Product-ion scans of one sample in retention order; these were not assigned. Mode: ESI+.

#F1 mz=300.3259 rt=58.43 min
- big peaks: 56.9930,282.1620,69.0840,71.0220
- mid-size peaks: 83.0910,85.0180,281.8551,85.9500,81.0400,124.9170,111.0710,166.9440,156.8550,283.1600,164.8620,148.9070,230.1701,178.2031,203.0690,84.0750
- small peaks: 284.1980,186.0431,239.7380,267.8921,240.1060,102.1200,265.0780,283.8710,225.0331,219.1490,259.1250,213.0090,69.9890,132.9930,99.0190,161.0971

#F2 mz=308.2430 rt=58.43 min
- big peaks: 101.0390,58.9340,56.9430
- mid-size peaks: 157.1111,151.1511,99.0490,137.1551,273.1910,249.1160,177.0780
- small peaks: 122.0500,108.9820,192.2071,87.1080,173.1451,194.0630,114.9810,239.7820,236.1841,110.9650,158.9681,291.3200,238.1271,209.9850,112.0230,178.9900,70.9541,280.0110,175.0570,198.1130,114.0070,121.0430,128.9060,156.1490,73.0490,102.0690

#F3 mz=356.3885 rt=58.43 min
- big peaks: 285.9770,72.9470,91.0650
- mid-size peaks: 284.9550,56.9420,249.0980,91.9731
- small peaks: 73.8830,74.9650,113.0560,338.1140,269.8380,338.9211,70.9901,113.9470,268.8360,177.1500,118.0210,137.0270,270.1830,95.1010,339.3170,236.1701,328.2050,329.4010,142.0110,161.0161,111.0941,96.8570,246.1780,227.2061,273.9550,266.9701,58.9910,322.2730,136.1330

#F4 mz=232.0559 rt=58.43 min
- big peaks: 204.0871,99.0670,100.0461
- mid-size peaks: 205.8741,214.1540,86.0440,105.0620,150.0361,95.0551,129.0510,54.9040,136.0081
- small peaks: 214.9550,97.0890,173.9031,183.8560,172.1900,216.9670,202.0410,171.0190,132.1110,222.0480,194.8781,185.9561,91.0280,194.1061,229.9231,217.2690,167.0120,138.0901,145.1060,154.1341,83.0191,109.9570,74.0080,175.0680

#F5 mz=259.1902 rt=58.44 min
- big peaks: 113.0910
- mid-size peaks: 54.9440
- small peaks: 154.9840,213.9150,111.0980,202.0230,160.0031,99.0820,218.0820,136.9731,161.9910,100.8530,210.8621,95.0710,88.0160,242.0580,207.0380,216.1960,109.0731,222.2580,56.9660,171.8080,215.8391,179.2061,172.8321,233.9760,203.2010,187.9880,236.9770,167.1970

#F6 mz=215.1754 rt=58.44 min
- big peaks: 121.0551
- mid-size peaks: 100.0710,128.0620,179.9840,54.9250,99.0010,83.0071,123.0590
- small peaks: 158.9600,70.9380,72.9560,198.1020,81.0050,173.0990,95.0521,197.0860,111.0300,56.9830,139.0481,127.1130,68.9810,128.9941,186.9830,67.0131,145.1010,131.1090,100.9300,118.9770,96.9371,169.0960,113.0130,167.9650,58.9891,117.1411,154.8290,133.0581

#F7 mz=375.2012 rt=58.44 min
- big peaks: 98.9950,286.8061
- mid-size peaks: 329.2290,171.0971,356.9690,72.9550,85.0420,315.1490,205.2121,185.1900,359.0760,91.1160,111.0310,82.9850,303.2321,331.1790,81.0930,87.0211,255.0640
- small peaks: 167.0070,319.1770,283.8770,171.9690,287.3110,74.9110,229.1100,70.9320,213.9440,123.1110,189.1621,233.8100,289.0660,91.9061,346.8800,108.0901,339.1810

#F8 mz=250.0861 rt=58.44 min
- big peaks: 232.1730,56.9721,81.0070,100.9730
- mid-size peaks: 161.1760,204.0551,162.0580,105.0271,206.1890,119.0450,150.0880,88.0940,131.1010,78.9871,134.9661,194.1471,193.1011,205.7910,67.9750,233.1000,83.0211,222.1290,176.0530,67.0201,86.8851,223.7550,140.0961,165.9770
- small peaks: 44.9681,131.9400,108.0290,194.8651,120.1540,157.0401,98.9310,115.0341

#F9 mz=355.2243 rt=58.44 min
- big peaks: 284.9670,73.0190,91.0311
- mid-size peaks: 269.0000
- small peaks: 302.9221

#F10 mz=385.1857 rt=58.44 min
- big peaks: 225.9581,224.9780,245.1230
- mid-size peaks: 239.9880,238.9411,222.0900,218.9740,300.0540,221.0470,262.8340,91.0891,167.0730,72.9350,149.0610,296.1100,99.0720
- small peaks: 327.1540,228.0280,299.1281,314.0580,227.0341,144.9520,281.9750,74.0011,92.0491,149.9580,369.1021,230.0970,167.9701,162.9570,160.8510,173.0990,100.0900,216.9830,298.7570,340.1581

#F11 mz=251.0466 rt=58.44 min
- big peaks: 235.0840,58.9580
- mid-size peaks: 196.0540,59.9980,56.9010,101.1170
- small peaks: 149.0170,224.1131,229.1301,150.0200,234.1450,121.1470,99.0530,121.9431,98.0220,151.8860,68.9360,208.0601,96.0390,125.8961,131.0871,209.1280,139.8530,169.9831,162.9621,153.9680,81.0041,137.1460,183.2361,86.0260,177.1500,182.1491,206.2000,222.0281,107.0560,190.8820

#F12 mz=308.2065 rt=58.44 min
- big peaks: 58.9561
- mid-size peaks: 56.9080
- small peaks: 117.1310,122.9981,81.0330,83.0820

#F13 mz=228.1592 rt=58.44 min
- big peaks: 54.9440
- mid-size peaks: 83.0010,56.0370,84.0461,200.0400,72.9310,59.9801,70.9520
- small peaks: 56.9480,87.9190,74.1030,84.9830,212.0321,69.0211,105.0810,94.9550,211.0980,217.9310,142.1011,210.1870,123.0070,86.9310,122.1520,168.0971,185.8031,102.0770,107.0580,110.9570,112.1181,184.0730,144.0701,108.9911,149.1511,121.1171,81.0770,116.0570

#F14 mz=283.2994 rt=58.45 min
- big peaks: 142.0670
- mid-size peaks: 88.0571
- small peaks: 54.9761

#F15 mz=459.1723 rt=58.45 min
- big peaks: 226.1281,148.9780,224.9280,239.0540,240.1880,225.2351,221.1480,167.0370,299.1140,300.2610,299.9380,222.0741,72.9670,167.9860
- mid-size peaks: 150.0020,296.3430,294.9910,369.9390,356.2420,90.9040,296.0020,92.0620,281.1880,370.3281,227.0001,314.1470,282.0870
- small peaks: 315.3250,227.9431,286.1230,439.7990,73.9070,216.0660,428.8801,228.2780,285.7210

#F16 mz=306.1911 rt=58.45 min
- big peaks: 99.0150
- mid-size peaks: 73.0081,163.9780,113.0150
- small peaks: 55.0440,165.0980,56.9270,287.9170,84.0201,289.1570,229.0761,70.0520,173.9030,183.0850,220.0580,263.9830,153.8620,137.9370,198.2080,144.9960

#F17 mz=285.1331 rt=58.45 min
- big peaks: 268.9300,159.9400,98.9230
- mid-size peaks: 56.9000,142.0150,88.0430,144.0000,270.9470,143.0090,215.9490,244.0231,88.9260,85.0960,213.9851,213.1330,161.0960,169.9360,69.0800,233.9280,112.0030,222.9850,109.1120
- small peaks: 239.0381,147.1820,197.0970,131.1490,81.0160,171.9420,124.8920,71.0170,158.9750,225.1321,129.8490,148.9310,241.3021,243.2690

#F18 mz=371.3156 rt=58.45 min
- big peaks: 287.0381,91.0520,284.9590,73.0250,128.9731
- mid-size peaks: 357.0110,111.0101,146.8920,355.0721,75.0630,56.9970,112.0711,302.9311,168.9050,130.1110,93.0620
- small peaks: 270.9810,150.9340,70.9910,95.1001,286.1840,101.0780,300.9480,268.8260,285.8770,286.6860,97.1191,269.1730,148.9750,147.8771,299.0080,103.0040,86.0780,186.9330,167.1661,315.2270

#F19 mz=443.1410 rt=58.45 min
- big peaks: 203.0961
- mid-size peaks: 185.1541
- small peaks: 139.1181,71.0581,57.0070,240.0810,121.0920,166.9860

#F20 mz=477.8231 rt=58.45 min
- big peaks: 241.9271,240.0121,91.0310,372.0910,370.1940,241.1600,225.0500
- mid-size peaks: 300.9091,238.9471,222.2290,226.0181,226.7471,169.0060,358.0480,228.0931,461.0600,389.9380,299.0430,371.1540,298.2110,301.9621,372.4110,221.0710,223.0970,224.0511,149.0750,370.7970,284.2540,388.9360,381.9440,422.8690,167.9130,441.0970,348.8391,446.4380,365.7450

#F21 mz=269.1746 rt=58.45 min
- big peaks: 98.9761
- mid-size peaks: 54.9431
- small peaks: 56.9201,83.0550,111.0571,85.0450,141.9971

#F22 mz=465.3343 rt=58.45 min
- big peaks: 362.9980
- mid-size peaks: 361.2370,361.9960,151.8050,433.2731,360.9260,92.8991,227.2140,353.8110,430.2241,388.1670,159.1160
- small peaks: 368.0840,423.1870,325.1180,344.8580,73.0960,251.2530,358.0520,402.0140,230.7601,407.0231,414.8650,220.8840,333.8930,432.8100,65.0920,113.1190,328.9810,107.9790,91.8760,345.3021,430.7850,236.2540,448.3711,121.0320

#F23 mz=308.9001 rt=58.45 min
- big peaks: 58.9751
- small peaks: 291.2780,117.0650,249.2390,90.9940,220.8800,267.0821

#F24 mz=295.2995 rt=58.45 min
- big peaks: 225.0460
- mid-size peaks: 73.0270,91.0451,227.0570

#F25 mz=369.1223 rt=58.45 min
- big peaks: 285.9611,129.1030,91.0090,111.0110,72.9451,356.0940
- mid-size peaks: 284.9940,101.0960,147.0620,112.0050,56.9770,129.9930,73.9520,92.0310,71.0181,148.0580,299.9241,302.0381
- small peaks: 102.0460,148.9660,169.0470,166.9890,268.8280,150.9581,269.8430,167.9650,149.9870,72.0630,354.2211,54.9920,299.3591,231.0111,249.0250

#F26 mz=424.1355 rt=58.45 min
- big peaks: 228.9091,270.9720
- mid-size peaks: 349.0310
- small peaks: 230.9640,289.2801,99.0201,100.8840,99.9440,277.1290,210.2481,366.1861,211.2261,373.1591,288.8621,224.1850,398.1201,256.2170,86.8691

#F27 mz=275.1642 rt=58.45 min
- big peaks: 257.1391,173.0420,135.0190
- mid-size peaks: 215.1211,57.0580,97.0090,219.0291,71.0051,107.1120,95.0351,163.0470,201.1790,83.0061,247.1801,144.8511,230.8261,161.0480,150.9161
- small peaks: 140.9270,149.1040,121.1481,93.0021,89.0460,119.0151,212.9680,233.8961,133.0020,229.1550,171.0740,211.1241,201.9341,219.9921,131.0010,170.1071,260.1210,220.9801

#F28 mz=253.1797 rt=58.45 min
- big peaks: 198.0261,56.9181,229.9840,230.9590,92.9800,236.0960
- mid-size peaks: 97.1221,99.1090,226.1141,109.1420,142.0341,195.0331,84.8800,160.9151,138.0981,210.1251,209.0770,180.1580,235.7290,193.0561,107.0211,120.8820,227.8001,154.0320,218.1471,104.9851,123.0831,151.9390,208.0470,228.8091,155.9610
- small peaks: 170.1310,136.9620,80.9390,157.0060,166.9980

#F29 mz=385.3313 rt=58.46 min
- big peaks: 225.0750
- mid-size peaks: 239.0010,221.1040,299.0700,148.9841,166.9530,73.0200,99.0760
- small peaks: 295.0660,91.0860,227.0200,159.9211,313.0750,281.1190,243.9151

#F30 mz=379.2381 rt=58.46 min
- big peaks: 232.0260,249.8031,250.1711
- mid-size peaks: 361.0020,323.9571,71.0041,210.0730,86.0280,351.1720,281.8790,165.0990,303.2061,165.8740,210.9080,352.1180,172.9781,83.1050,209.0201
- small peaks: 121.1320,62.0690,362.0590,171.1920,226.9450,256.2381,290.7490,300.9890,85.0660,333.3310,263.1990,334.7370,335.0700,284.0540,306.7960,134.1070,135.9621,336.0810

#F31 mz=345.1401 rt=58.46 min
- big peaks: 98.9700,222.9020,221.9790
- mid-size peaks: 102.0370,317.9330,328.3330,114.0351,144.1220,276.3040,300.2010,305.7790,256.9670,196.9440,158.1030,301.7260,107.9330,215.1660,204.0440,72.9080,306.1041,258.1910,131.0881,229.8150,167.0931,329.2060,171.1360,113.1480,69.0111,186.9680,303.7880,272.1801,129.1540,286.7310,199.0000
- small peaks: 189.0860,301.0331

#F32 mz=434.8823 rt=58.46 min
- big peaks: 99.0080
- mid-size peaks: 202.0911,211.0950,332.1310,319.9041,343.1010,213.8120,217.1040
- small peaks: 365.3070,407.7830,335.0231,212.0440,190.1700,323.2190,297.3061,212.9151,65.0730,408.0951,159.8730,63.0280,389.9420,404.4130,84.1200,193.1850,308.9880,306.7591,267.8610,318.9880,243.2110,99.9390,186.9641,303.0140,361.8340,350.0430,317.8740,302.0490

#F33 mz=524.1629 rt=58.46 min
- big peaks: 358.9740
- mid-size peaks: 220.9120,506.2060,478.2410,363.6821,419.8170,169.0931,294.1001,132.0230,114.1270,274.7670,214.7800,229.1931,239.1680,403.1850,336.1430,90.9561,167.2020,507.0441,418.1331,142.0330,420.7690,405.8230,396.8461,230.9420,95.9400
- small peaks: 104.0140,503.9180,450.0750,453.3551,250.1170,358.4050,409.8610,506.6960,371.3711,490.8630

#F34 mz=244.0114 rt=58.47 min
- big peaks: 83.0511,54.9440,159.8920
- mid-size peaks: 72.8810,215.9500,84.9130
- small peaks: 111.9461,157.9380,129.9480,102.9860,132.0900,226.1520,233.8760,170.0310,187.9280,162.0021,117.0620,214.0390,144.0390,141.9621,232.1301

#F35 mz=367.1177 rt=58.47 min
- big peaks: 244.0060,226.0081
- mid-size peaks: 59.0060,261.9960
- small peaks: 56.9210,84.9720,81.1170,116.9411,68.9150,233.0270,307.1670,243.2870,96.8900,217.9291,267.1571,163.9860,197.0600,133.0861,153.1761,285.0490,172.9000,101.0470,121.1450,74.9310

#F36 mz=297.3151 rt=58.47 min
- big peaks: 227.0400
- mid-size peaks: 225.1040,57.0020,54.8920,226.1010,281.0620,80.9800,72.9501,69.0310,91.0151
- small peaks: 283.1210,85.0960,228.9130,71.0980,93.0840,83.0180,209.0211,125.0451,95.0340,123.1420,78.9690,92.0450,121.1411,279.1770

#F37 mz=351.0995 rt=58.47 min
- big peaks: 101.0150,228.0550
- mid-size peaks: 230.9681,56.9500,230.0531,58.9391
- small peaks: 323.2870,82.9591,225.0410,307.1681,295.1940,152.9910,297.1870,99.0551,245.1481,303.0560,71.0740,149.9051,333.0471,108.1440,119.8660,60.0051,102.9870,261.1250,254.0311,85.0520,241.1270,305.3300,171.1830,285.0450,134.0900,322.6860,123.0950,165.1970,334.9270,281.2640

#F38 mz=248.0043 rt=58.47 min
- big peaks: 230.1141,163.9541,206.0871,225.0120,135.9350
- mid-size peaks: 219.8270,113.8830,135.1151,232.8970,202.0851,127.8370,152.9420,70.0321,176.9750,123.0950,222.0940,71.0030,191.7951,130.0010,115.0180,185.8730,169.9850,173.8261,98.9650,178.1350,120.0120,68.9310,179.8411,160.0990,115.9860,125.0600,189.7960,97.9900,205.1260,159.1130,168.0470

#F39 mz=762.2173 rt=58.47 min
- big peaks: 301.0921,299.0461
- mid-size peaks: 417.0470,73.0891,607.4970,515.3070,725.8461,361.3140,357.9990,681.9570,288.8760,431.0570,367.9560,518.0211,424.7410,370.0530,354.8440,595.8390,582.1290,361.8810,211.8851,362.3061,345.1250,150.9240,240.8100
- small peaks: 503.9700,418.8400,281.9260,299.8730,303.2330,342.8690,227.1501,358.9260,287.1561,475.7690,569.9660

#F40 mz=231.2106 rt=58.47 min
- big peaks: 174.9821,213.1150,109.0450,189.1450
- mid-size peaks: 56.9970,121.0781,203.1750,54.9880,97.0040,156.9800,148.8390,144.9791,81.0771,129.0021,173.1960,161.1060,85.9611,95.0060,93.0151,146.8491,142.9961,187.1501,215.7580,184.7761,142.0710,102.9591,170.9240,66.9320,73.0901,69.0300
- small peaks: 83.1180,100.9740,88.9001,99.9840,125.0010,130.9990

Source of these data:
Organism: Homo sapiens
Acquired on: Orbitrap Eclipse
This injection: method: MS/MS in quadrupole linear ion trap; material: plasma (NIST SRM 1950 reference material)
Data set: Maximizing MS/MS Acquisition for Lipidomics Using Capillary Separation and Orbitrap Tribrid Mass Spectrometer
